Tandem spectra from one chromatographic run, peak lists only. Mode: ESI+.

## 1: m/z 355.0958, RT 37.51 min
57.0706 100
100.0760 11
156.1382 34

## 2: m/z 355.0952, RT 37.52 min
57.0706 100
100.0760 11
156.1382 29

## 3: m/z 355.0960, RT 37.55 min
57.0706 100
58.0739 3
100.0760 11
156.1383 31

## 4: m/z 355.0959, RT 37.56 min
57.0706 100
58.0739 2
100.0761 11
156.1383 31

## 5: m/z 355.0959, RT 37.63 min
57.0706 100
58.0739 2
100.0761 11
156.1383 32

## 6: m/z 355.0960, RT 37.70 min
57.0706 100
58.0740 2
100.0760 11
156.1382 32

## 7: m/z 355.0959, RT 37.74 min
57.0706 100
100.0760 11
156.1382 31

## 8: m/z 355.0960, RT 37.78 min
57.0706 100
100.0761 10
156.1383 31

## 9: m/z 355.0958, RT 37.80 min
57.0706 100
100.0761 11
156.1382 34

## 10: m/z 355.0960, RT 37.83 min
57.0706 100
58.0738 2
100.0761 11
156.1383 31

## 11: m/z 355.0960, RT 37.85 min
57.0706 100
100.0761 12
156.1383 33

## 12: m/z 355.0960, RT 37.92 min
57.0706 100
100.0760 12
156.1382 31

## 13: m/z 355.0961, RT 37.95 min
57.0706 100
100.0761 12
156.1383 38

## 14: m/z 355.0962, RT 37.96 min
57.0706 100
100.0761 10
156.1382 32

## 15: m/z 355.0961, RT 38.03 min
57.0706 100
100.0760 12
156.1383 32

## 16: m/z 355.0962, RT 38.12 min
57.0706 100
100.0761 10
156.1382 34

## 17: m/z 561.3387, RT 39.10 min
70.0803 3
74.9163 3
84.0812 13
117.0471 3
170.0959 6
171.1036 6
174.0914 12
202.0675 4
219.0702 3
236.0737 12
406.4461 3
561.3352 100

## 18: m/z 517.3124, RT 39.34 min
172.1145 7
224.1970 1
236.0579 2
517.3118 100

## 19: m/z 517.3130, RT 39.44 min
57.0706 2
110.1427 1
116.0530 2
170.0961 3
171.1045 1
172.1149 8
174.0909 5
218.0634 1
236.0563 4
505.2138 1
517.3113 100

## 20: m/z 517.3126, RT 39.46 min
170.0956 4
172.1145 6
172.9414 3
363.8154 3
417.3321 3
517.3113 100

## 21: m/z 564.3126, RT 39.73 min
57.0706 100
59.9909 31
89.0424 5
97.0233 4
116.0531 95
128.1427 5
156.1383 6
172.1155 55
204.0872 47
264.7636 4
355.3233 3
375.8876 4
422.3925 3

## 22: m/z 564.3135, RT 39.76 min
55.0549 4
57.0706 89
59.9909 26
89.0423 15
116.0530 100
124.9208 2
128.1435 4
156.1383 8
172.1152 53
204.0874 41
462.1414 2

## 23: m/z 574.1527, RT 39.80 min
55.0551 11
57.0706 55
59.9909 17
86.0970 3
89.0422 13
116.0530 100
128.1437 3
134.0055 3
172.1152 87
204.0876 48
236.0588 20
280.2913 3
339.3380 4
431.0511 3

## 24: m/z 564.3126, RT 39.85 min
55.0549 4
57.0707 96
59.9908 30
89.0423 11
105.9365 3
116.0531 100
128.1432 5
156.1378 4
172.1156 42
204.0872 45
424.1797 3
516.6139 4

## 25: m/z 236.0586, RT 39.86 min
57.0706 56
59.9909 17
71.0007 3
82.9316 3
88.1103 3
116.0530 100
123.1167 3
160.0759 3
171.1049 10
172.0748 4
172.1152 79
174.0913 5
203.0938 11
218.0632 3
221.0498 24

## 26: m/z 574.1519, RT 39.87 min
57.0706 49
59.9909 25
89.0425 7
116.0531 99
116.0779 5
120.0391 5
172.1151 100
204.0874 46
236.0597 24

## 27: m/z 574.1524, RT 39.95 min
57.0706 48
59.9908 27
71.9280 5
89.0424 6
116.0529 92
145.9274 6
172.1154 100
204.0875 49
236.0594 14
253.0056 5
366.2766 5
408.7259 6
548.4799 6

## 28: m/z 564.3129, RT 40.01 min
55.0550 5
57.0706 89
59.9909 24
61.0351 3
67.9191 3
89.0426 4
116.0531 100
117.9667 3
128.1434 4
156.1379 4
172.1154 56
199.1980 3
204.0871 41
205.0910 3
401.8905 3

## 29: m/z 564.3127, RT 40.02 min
55.0551 6
57.0706 75
59.9909 18
89.0422 9
116.0531 100
130.0682 4
156.1380 5
172.1150 41
204.0876 39
506.6507 3
525.4724 4

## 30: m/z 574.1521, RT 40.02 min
55.0551 8
57.0706 48
59.9909 22
89.0424 9
116.0530 100
128.1430 9
172.1154 92
204.0877 34
236.0600 11

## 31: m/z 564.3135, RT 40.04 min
57.0706 86
59.9909 25
100.1379 4
116.0530 100
129.0751 5
172.1155 52
204.0877 39
283.0638 5

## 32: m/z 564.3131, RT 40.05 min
55.0549 4
57.0706 64
59.9909 18
69.8781 2
89.0424 8
116.0531 100
118.0689 2
128.1429 2
146.1760 2
156.1382 5
172.1154 46
173.1187 3
204.0875 39
532.2159 2

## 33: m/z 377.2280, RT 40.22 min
57.0706 100
100.0760 11
156.1383 33

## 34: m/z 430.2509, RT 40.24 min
69.0704 2
83.0608 11
91.0221 2
106.9056 3
111.0920 3
170.0961 29
171.1042 34
174.0914 16
195.1851 9
203.0937 3
219.0717 3
221.0501 10
236.0736 100
237.0762 4
250.0764 4
430.2520 11

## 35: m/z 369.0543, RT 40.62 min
57.0706 6
86.0605 2
156.1381 4
188.0526 8
202.0683 100
203.0760 72
204.0791 4
321.0508 9
369.0544 13

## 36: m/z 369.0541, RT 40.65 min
57.0706 5
156.1382 3
188.0526 8
202.0683 100
203.0760 70
204.0787 4
321.0508 8
369.0547 13

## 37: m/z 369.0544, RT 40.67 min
57.0706 5
188.0527 20
202.0683 100
203.0760 90
204.0791 5
321.0509 11
369.0546 6

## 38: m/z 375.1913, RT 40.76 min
57.0706 26
59.9909 20
116.0530 100
171.1034 11
172.1152 92
173.1187 2
188.0530 3
189.0599 3
203.0761 40
204.0821 2
245.1229 9
246.0401 2
260.1463 8
375.1923 30

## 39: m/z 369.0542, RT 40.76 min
188.0526 20
202.0683 100
203.0760 93
204.0786 6
219.0167 2
321.0511 9
369.0548 6

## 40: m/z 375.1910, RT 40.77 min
57.0706 31
59.9909 20
116.0530 100
117.0571 2
171.1041 11
172.1153 91
173.1187 4
188.0523 4
189.0604 6
203.0762 47
204.0820 4
245.1229 13
246.0408 3
260.1465 8
375.1921 25

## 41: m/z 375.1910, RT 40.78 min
57.0706 25
59.9909 19
116.0530 96
117.0565 2
171.1040 10
172.1153 100
173.1186 4
188.0525 4
189.0605 5
203.0761 50
204.0818 4
245.1230 13
246.0402 3
260.1462 8
375.1916 29

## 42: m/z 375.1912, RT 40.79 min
57.0706 28
59.9909 22
116.0530 100
171.1046 10
172.1153 95
188.0527 2
189.0596 3
203.0763 43
245.1228 12
246.0393 3
260.1457 8
375.1920 29

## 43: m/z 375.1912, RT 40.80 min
57.0706 26
59.9909 19
116.0530 96
117.0566 2
171.1041 10
172.1153 100
173.1186 5
188.0527 3
189.0603 5
203.0762 46
204.0821 4
245.1231 11
246.0405 3
260.1466 7
375.1921 33

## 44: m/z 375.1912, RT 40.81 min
57.0706 32
59.9909 20
116.0530 100
171.1039 14
172.1153 99
173.1185 4
188.0526 4
189.0605 4
203.0762 42
204.0807 4
245.1231 12
260.1460 7
375.1924 31

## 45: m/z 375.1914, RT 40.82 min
57.0706 31
59.9909 20
116.0530 100
171.1044 13
172.1153 95
173.1182 5
188.0527 4
189.0603 4
203.0762 45
204.0822 5
245.1227 13
246.0394 4
260.1477 8
375.1927 30

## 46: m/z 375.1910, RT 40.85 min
57.0706 29
59.9909 18
116.0530 100
171.1042 10
172.1154 91
173.1190 5
188.0524 4
189.0605 6
203.0762 48
204.0816 4
245.1232 13
246.0399 3
260.1475 6
375.1920 23

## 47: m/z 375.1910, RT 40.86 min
57.0706 34
59.9909 20
116.0530 100
117.0562 3
171.1041 14
172.1153 78
173.1180 3
188.0532 6
189.0607 8
203.0762 50
204.0808 5
245.1228 12
246.0404 2
260.1469 6
375.1920 17

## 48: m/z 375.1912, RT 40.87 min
57.0706 28
59.9909 17
116.0530 97
171.1040 11
172.1153 100
173.1188 4
188.0528 3
189.0606 5
203.0762 45
204.0822 5
245.1230 12
246.0404 3
260.1462 6
375.1922 28

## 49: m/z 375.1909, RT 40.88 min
57.0706 32
59.9909 19
116.0530 100
171.1037 11
172.1153 84
173.1189 5
188.0525 6
189.0605 7
203.0764 42
204.0807 3
245.1226 11
260.1465 6
375.1929 22

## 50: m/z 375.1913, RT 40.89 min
57.0706 25
59.9909 18
116.0530 99
117.0563 3
171.1039 10
172.1153 100
173.1191 5
188.0526 3
189.0602 5
203.0762 43
245.1232 13
260.1463 9
375.1918 27

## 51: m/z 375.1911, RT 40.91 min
57.0706 36
59.9910 21
116.0530 100
117.0561 3
171.1040 10
172.1153 85
173.1177 4
188.0527 5
189.0611 8
203.0763 51
204.0824 4
245.1229 14
246.0401 3
260.1467 8
375.1923 22

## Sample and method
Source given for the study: environmental samples
Study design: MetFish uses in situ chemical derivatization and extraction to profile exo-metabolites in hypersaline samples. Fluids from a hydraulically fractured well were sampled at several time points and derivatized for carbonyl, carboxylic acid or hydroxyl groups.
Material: fracking fluid
Method: carbonyl derivatization
Title: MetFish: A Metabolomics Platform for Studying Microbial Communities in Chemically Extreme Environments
